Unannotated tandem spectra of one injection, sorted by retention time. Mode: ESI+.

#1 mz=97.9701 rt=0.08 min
53.940: 5, 55.934: 100, 58.932: 4, 71.927: 12, 72.937: 14

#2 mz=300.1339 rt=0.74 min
51.025: 13, 59.037: 3, 65.042: 5, 66.049: 2, 77.041: 100, 78.045: 14, 91.058: 21, 93.061: 11, 94.069: 6, 101.043: 2, 117.059: 3, 118.068: 3, 119.064: 10

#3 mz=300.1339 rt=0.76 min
51.024: 15, 52.027: 2, 59.037: 4, 65.041: 6, 77.041: 100, 78.045: 9, 91.057: 22, 92.053: 7, 93.060: 16, 94.067: 2, 104.051: 2, 117.057: 2, 119.064: 7, 146.065: 4

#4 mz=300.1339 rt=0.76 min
50.015: 2, 51.025: 16, 61.028: 3, 65.039: 4, 66.046: 3, 68.058: 3, 75.026: 2, 77.017: 3, 77.041: 100, 78.043: 8, 91.057: 19, 92.052: 4, 93.059: 9, 94.054: 3, 94.066: 6, 104.055: 3, 108.050: 3, 117.061: 4, 118.065: 2, 119.064: 4, 167.076: 2

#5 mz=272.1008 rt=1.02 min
51.015: 17, 52.993: 9, 55.033: 22, 65.025: 15, 67.031: 21, 77.025: 29, 88.901: 12, 89.024: 71, 91.039: 39, 93.032: 17, 94.049: 38, 103.035: 40, 104.020: 9, 115.035: 100, 120.061: 16, 124.038: 9, 128.029: 10, 130.043: 8, 131.047: 25, 140.029: 35, 154.038: 17, 168.037: 8, 169.042: 48, 178.036: 29, 181.049: 10, 193.041: 16, 206.047: 23, 239.042: 17

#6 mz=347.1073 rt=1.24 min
52.021: 30, 53.041: 85, 77.045: 67, 79.057: 86, 80.062: 33, 81.049: 28, 91.059: 43, 92.058: 32, 93.077: 21, 102.048: 40, 103.062: 100, 115.062: 23, 121.057: 23, 127.062: 37, 143.078: 28, 153.050: 46, 155.079: 39, 166.076: 25, 168.088: 24, 169.066: 23, 183.081: 29, 201.062: 34, 211.075: 26, 211.103: 23, 229.096: 36, 233.099: 29, 287.139: 24, 324.838: 27

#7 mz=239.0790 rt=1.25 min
55.985: 25, 66.037: 100, 67.044: 4, 77.045: 48, 80.053: 25, 101.044: 20, 103.063: 12, 115.062: 34, 126.071: 10, 141.079: 16, 152.071: 26, 154.078: 56, 167.080: 43, 178.061: 40, 197.091: 26

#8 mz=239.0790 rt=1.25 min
79.061: 4, 81.037: 85, 89.042: 100, 90.044: 44, 101.043: 56, 117.065: 84, 128.069: 25, 156.053: 10, 191.081: 97, 194.091: 27

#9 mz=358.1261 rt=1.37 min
54.027: 27, 67.043: 8, 77.030: 73, 91.043: 58, 92.039: 42, 94.032: 14, 95.046: 50, 103.040: 15, 108.008: 18, 113.026: 14, 129.038: 31, 130.049: 100, 131.052: 21, 135.975: 8, 144.062: 9, 156.046: 23, 157.056: 8, 162.064: 21, 166.040: 8, 168.056: 11, 168.846: 23, 171.068: 42, 172.061: 27, 188.069: 39, 209.035: 46, 213.038: 17, 268.082: 13, 314.046: 13

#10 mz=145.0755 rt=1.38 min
50.009: 6, 51.017: 100, 52.022: 3, 53.013: 2, 62.010: 10, 63.015: 14, 65.007: 5, 65.017: 10, 65.031: 50, 74.007: 20, 75.012: 4, 76.011: 10, 77.011: 3, 77.028: 4, 78.025: 6, 78.034: 3, 89.027: 12, 90.037: 4, 91.046: 3, 92.035: 3, 104.036: 7

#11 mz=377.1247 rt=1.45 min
51.018: 5, 65.029: 5, 77.029: 35, 82.018: 17, 92.038: 29, 102.022: 25, 103.041: 7, 104.036: 40, 116.037: 12, 117.039: 6, 120.030: 16, 128.032: 11, 129.030: 10, 130.013: 24, 130.049: 26, 131.013: 7, 131.052: 7, 140.027: 6, 145.018: 8, 147.036: 100, 148.039: 19, 156.047: 6, 158.041: 22, 167.038: 11, 172.034: 5, 185.048: 16, 261.080: 5, 287.057: 7

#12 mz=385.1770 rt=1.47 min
55.002: 90, 55.039: 38, 67.036: 44, 78.946: 21, 82.041: 48, 87.997: 78, 91.031: 55, 93.033: 25, 105.046: 27, 106.009: 30, 115.025: 79, 122.003: 53, 122.026: 90, 129.022: 100, 146.021: 22, 156.027: 74, 157.121: 39, 169.030: 11, 182.047: 49, 206.052: 35, 207.097: 32, 221.160: 5, 225.999: 11, 247.072: 13, 272.025: 29, 311.065: 22, 313.176: 17

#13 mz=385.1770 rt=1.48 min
77.038: 12, 78.041: 13, 79.057: 100, 91.050: 40, 95.049: 13, 102.030: 9, 118.059: 10, 130.060: 8, 154.066: 19, 180.148: 12, 190.058: 25, 194.099: 14, 200.085: 29, 209.039: 14, 281.138: 4, 308.114: 36, 315.182: 21

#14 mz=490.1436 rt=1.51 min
70.057: 12, 77.026: 12, 95.075: 28, 97.057: 15, 103.042: 24, 121.061: 34, 123.052: 23, 123.079: 12, 133.052: 12, 133.084: 10, 137.087: 23, 139.069: 27, 147.032: 21, 162.021: 11, 171.035: 33, 174.988: 33, 190.010: 100, 199.024: 18, 201.025: 21, 212.111: 15, 215.052: 49, 222.059: 15, 283.056: 14, 284.093: 18, 293.029: 34, 303.030: 16, 331.098: 16, 357.977: 12

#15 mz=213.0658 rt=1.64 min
50.024: 7, 51.032: 82, 52.040: 13, 54.042: 21, 62.025: 15, 63.034: 25, 65.051: 74, 66.053: 25, 66.059: 16, 68.027: 30, 69.010: 34, 76.047: 7, 77.053: 100, 78.055: 8, 79.063: 5, 80.063: 12, 86.030: 5, 89.036: 7, 89.055: 32, 90.060: 12, 91.072: 12, 101.056: 10, 103.073: 29, 114.054: 8, 115.064: 5, 119.084: 23, 155.089: 12, 181.115: 9

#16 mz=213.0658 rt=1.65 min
51.031: 48, 53.047: 19, 54.044: 6, 57.948: 13, 63.034: 23, 64.042: 6, 65.050: 25, 66.034: 8, 67.057: 12, 68.026: 14, 69.011: 31, 75.035: 6, 77.053: 100, 78.050: 37, 80.062: 19, 88.048: 6, 90.068: 10, 91.071: 12, 101.055: 7, 102.065: 11, 115.075: 18, 117.074: 12, 128.080: 11, 129.077: 13, 139.078: 9, 141.083: 5, 141.096: 8, 178.093: 10

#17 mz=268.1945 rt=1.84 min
51.017: 20, 65.031: 30, 66.039: 26, 77.031: 46, 80.041: 47, 91.044: 39, 92.045: 12, 93.047: 21, 106.051: 11, 107.049: 29, 115.042: 7, 117.044: 23, 118.052: 57, 119.057: 11, 128.047: 30, 129.055: 10, 139.037: 13, 140.035: 8, 140.045: 7, 141.052: 7, 154.048: 8, 166.050: 15, 167.054: 100, 168.061: 57, 169.067: 15, 181.055: 7, 182.075: 15, 183.072: 14

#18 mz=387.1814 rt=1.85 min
51.017: 4, 65.030: 4, 77.029: 65, 78.033: 4, 79.045: 43, 80.048: 5, 91.043: 4, 103.042: 27, 104.047: 2, 105.058: 100, 106.060: 13

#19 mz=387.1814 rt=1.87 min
51.017: 3, 55.047: 2, 77.030: 66, 79.046: 45, 91.045: 6, 103.043: 26, 104.046: 2, 105.058: 100, 106.061: 5

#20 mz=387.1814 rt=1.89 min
51.017: 7, 77.030: 49, 78.031: 3, 79.045: 50, 91.045: 10, 103.043: 23, 105.058: 100, 106.061: 12, 119.035: 3, 276.230: 2

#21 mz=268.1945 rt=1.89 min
51.019: 18, 65.032: 29, 66.039: 40, 77.030: 82, 80.041: 58, 81.042: 15, 89.027: 16, 91.029: 16, 91.043: 47, 107.049: 51, 115.038: 31, 117.042: 24, 118.052: 64, 127.038: 14, 128.035: 33, 128.047: 28, 130.048: 19, 131.043: 16, 139.036: 18, 140.033: 23, 155.050: 17, 156.070: 13, 166.045: 14, 167.053: 100, 168.060: 90, 169.063: 39, 182.076: 13, 183.069: 28

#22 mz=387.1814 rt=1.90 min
55.011: 4, 65.030: 3, 69.026: 3, 77.029: 59, 78.031: 4, 79.045: 39, 81.045: 3, 85.016: 3, 91.042: 5, 92.045: 3, 93.061: 2, 103.042: 23, 105.058: 100, 106.059: 4, 141.049: 2, 205.065: 2

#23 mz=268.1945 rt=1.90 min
51.017: 28, 53.032: 15, 65.029: 24, 66.038: 20, 77.030: 78, 79.043: 17, 80.041: 97, 81.046: 18, 89.028: 13, 90.037: 11, 91.044: 78, 92.051: 14, 93.045: 15, 104.034: 15, 106.054: 14, 107.049: 40, 115.036: 15, 117.043: 40, 118.052: 95, 128.047: 25, 129.051: 10, 140.037: 11, 166.044: 39, 167.054: 100, 168.060: 90, 169.063: 18, 181.060: 17, 182.070: 13

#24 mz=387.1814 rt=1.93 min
51.017: 3, 57.027: 2, 65.030: 3, 77.030: 56, 78.033: 4, 79.046: 42, 80.048: 2, 91.044: 11, 93.059: 3, 103.043: 20, 104.045: 2, 105.058: 100, 106.061: 8

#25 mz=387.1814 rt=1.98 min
51.017: 3, 65.032: 3, 69.025: 3, 77.030: 36, 78.034: 4, 79.045: 36, 80.049: 4, 88.011: 7, 91.045: 2, 103.044: 13, 104.047: 7, 105.058: 100, 106.061: 11

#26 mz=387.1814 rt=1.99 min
51.017: 3, 65.032: 4, 77.030: 42, 78.033: 4, 79.045: 35, 80.048: 4, 91.044: 5, 93.060: 2, 103.043: 17, 104.047: 3, 105.059: 100, 106.062: 8

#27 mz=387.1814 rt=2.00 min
51.017: 7, 65.031: 5, 77.030: 35, 78.034: 3, 79.045: 35, 91.044: 5, 103.042: 23, 104.044: 5, 105.058: 100, 106.060: 6

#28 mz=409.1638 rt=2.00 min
55.044: 44, 77.027: 100, 79.042: 34, 93.058: 62, 104.039: 29, 105.054: 26, 115.043: 69, 127.039: 5, 146.046: 30, 155.055: 36, 166.059: 18, 171.042: 20, 196.043: 29, 196.103: 18, 216.061: 40

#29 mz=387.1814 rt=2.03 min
51.017: 5, 77.030: 49, 79.045: 32, 80.048: 4, 91.043: 6, 103.043: 22, 105.058: 100, 106.063: 7

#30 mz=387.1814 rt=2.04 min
51.016: 4, 65.031: 5, 77.030: 65, 77.057: 2, 78.033: 8, 79.045: 44, 80.047: 5, 91.045: 6, 103.042: 17, 104.044: 5, 105.058: 100, 106.061: 4, 170.054: 4

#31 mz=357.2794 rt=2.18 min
53.016: 21, 54.020: 11, 55.031: 86, 56.034: 19, 57.046: 22, 65.013: 33, 67.026: 88, 69.042: 13, 77.006: 39, 79.021: 73, 80.025: 8, 81.036: 45, 91.016: 100, 93.032: 38, 95.045: 38, 104.020: 9, 105.026: 55, 106.030: 13, 107.042: 34, 115.007: 12, 116.012: 11, 117.023: 11, 119.036: 28, 129.014: 31, 131.032: 9, 142.017: 24, 144.033: 10, 155.019: 9

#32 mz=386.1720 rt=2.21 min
72.999: 13, 77.037: 23, 78.040: 11, 79.053: 12, 88.021: 100, 91.053: 12, 105.069: 22, 141.978: 24, 153.977: 12, 154.064: 14, 181.078: 22, 185.030: 13, 186.037: 24, 198.032: 16, 201.044: 10, 209.006: 15, 211.033: 14, 212.037: 19, 213.045: 17, 224.033: 70, 225.042: 21, 226.026: 17, 226.048: 16, 230.006: 11, 240.072: 10, 244.008: 11, 245.016: 19, 246.024: 11

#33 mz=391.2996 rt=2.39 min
55.031: 100, 59.023: 37, 65.012: 26, 67.026: 35, 69.041: 31, 77.004: 28, 91.016: 57, 93.032: 47, 95.047: 33, 107.041: 31, 142.017: 94, 154.008: 27, 157.034: 32, 165.002: 59, 167.014: 41, 168.012: 56, 178.001: 33, 179.011: 76, 180.017: 31, 184.039: 31, 191.004: 40, 192.014: 26, 193.021: 52, 201.991: 28, 202.998: 79, 217.011: 32, 230.010: 42, 280.991: 28

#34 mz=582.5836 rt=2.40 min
55.031: 6, 57.046: 100, 58.050: 3, 59.025: 3, 67.027: 10, 69.041: 8, 70.036: 59, 71.042: 5, 71.056: 37, 72.999: 6, 84.055: 5, 85.065: 14, 86.024: 4, 88.039: 36, 96.050: 3, 101.017: 3, 102.050: 13, 105.027: 3, 106.040: 15, 109.981: 3, 122.010: 4, 159.973: 4, 184.997: 3, 246.984: 3, 273.185: 3, 311.167: 10, 312.169: 3, 338.693: 6

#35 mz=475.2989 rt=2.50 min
57.080: 100, 67.066: 5, 77.052: 21, 91.069: 3, 92.075: 3, 94.061: 3, 95.067: 10, 105.088: 8, 106.088: 5, 116.081: 3, 117.090: 3, 119.104: 5, 132.116: 3, 133.082: 3, 147.142: 8, 152.092: 2, 153.096: 13, 154.098: 4, 168.083: 4, 169.129: 2, 175.047: 5, 176.050: 4, 215.064: 4, 222.142: 3, 233.073: 4, 251.091: 17

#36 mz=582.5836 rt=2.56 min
55.031: 12, 56.028: 3, 57.008: 3, 57.047: 100, 58.047: 8, 69.043: 4, 70.036: 66, 71.056: 28, 72.998: 5, 81.036: 3, 83.051: 5, 85.065: 7, 88.039: 45, 95.044: 4, 97.062: 2, 102.052: 12, 103.052: 4, 106.041: 6, 119.915: 4, 209.024: 3, 214.080: 2, 234.010: 3, 239.003: 2, 244.940: 2, 268.281: 3, 311.164: 6, 375.310: 6, 378.980: 2

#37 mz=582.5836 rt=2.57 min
55.031: 12, 57.010: 4, 57.047: 100, 58.049: 3, 67.028: 5, 69.042: 11, 70.037: 35, 71.021: 3, 71.057: 17, 72.999: 7, 81.036: 3, 83.051: 5, 85.065: 6, 88.040: 47, 93.043: 2, 95.046: 10, 97.061: 3, 102.050: 11, 106.043: 11, 111.031: 2, 123.065: 5, 130.993: 3, 182.019: 4, 223.997: 3, 294.067: 2, 298.187: 2, 311.165: 5

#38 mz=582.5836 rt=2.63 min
53.031: 4, 55.047: 10, 56.042: 3, 57.063: 100, 58.067: 8, 65.029: 5, 67.048: 10, 70.057: 30, 71.077: 39, 72.080: 8, 73.017: 3, 83.075: 6, 85.090: 5, 88.066: 51, 89.070: 6, 95.076: 12, 102.081: 4, 106.075: 5, 118.051: 3, 175.064: 3, 186.057: 4, 220.076: 3, 227.065: 5, 250.054: 3, 270.248: 2, 311.261: 3, 312.261: 3, 506.921: 5

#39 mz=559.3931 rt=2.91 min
158.093: 31, 170.097: 6, 171.102: 11, 172.111: 6, 174.128: 12, 182.096: 9, 184.110: 23, 185.115: 7, 198.127: 100, 199.131: 28, 214.158: 26, 317.198: 8, 340.197: 8, 341.199: 24, 342.202: 11, 355.218: 21, 356.222: 22, 357.229: 22, 371.246: 62, 372.245: 27, 498.289: 14, 499.295: 17, 513.316: 11, 514.324: 52, 515.321: 33, 516.324: 7, 528.336: 17, 529.338: 10

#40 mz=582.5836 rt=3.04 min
55.064: 5, 57.044: 3, 57.079: 100, 58.078: 4, 60.054: 4, 69.082: 9, 70.076: 39, 71.080: 5, 71.097: 31, 72.101: 4, 73.040: 7, 81.084: 4, 83.101: 4, 85.117: 10, 86.076: 3, 88.090: 45, 102.108: 11, 106.104: 7, 184.140: 2, 198.162: 4, 292.939: 2, 298.359: 3, 311.342: 6, 508.506: 3

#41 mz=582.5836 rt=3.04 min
55.063: 13, 57.045: 2, 57.079: 100, 58.082: 18, 67.067: 3, 69.080: 22, 70.076: 47, 71.097: 56, 73.042: 6, 81.082: 13, 83.096: 4, 85.077: 2, 85.114: 8, 88.089: 60, 95.103: 4, 96.102: 2, 100.127: 3, 102.109: 12, 106.103: 16, 107.100: 4, 112.139: 2, 158.177: 3, 168.202: 3, 184.139: 5, 198.155: 10, 199.165: 4, 311.345: 6, 539.974: 5

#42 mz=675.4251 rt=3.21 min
69.033: 100, 83.048: 5, 93.068: 27, 105.070: 48, 120.054: 31, 121.065: 17, 158.093: 18, 199.096: 18, 233.107: 16, 263.121: 27, 347.253: 11, 589.002: 4, 675.433: 30

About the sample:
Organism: Antarctic bacteria
Mass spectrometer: Agilent QTOF
Study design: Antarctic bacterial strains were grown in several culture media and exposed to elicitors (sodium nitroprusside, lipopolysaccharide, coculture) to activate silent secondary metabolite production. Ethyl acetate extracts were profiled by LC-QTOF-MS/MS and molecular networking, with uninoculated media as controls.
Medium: M1
Data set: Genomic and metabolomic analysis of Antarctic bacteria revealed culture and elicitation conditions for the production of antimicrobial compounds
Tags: Metabolome, Antarctic, Bacteria
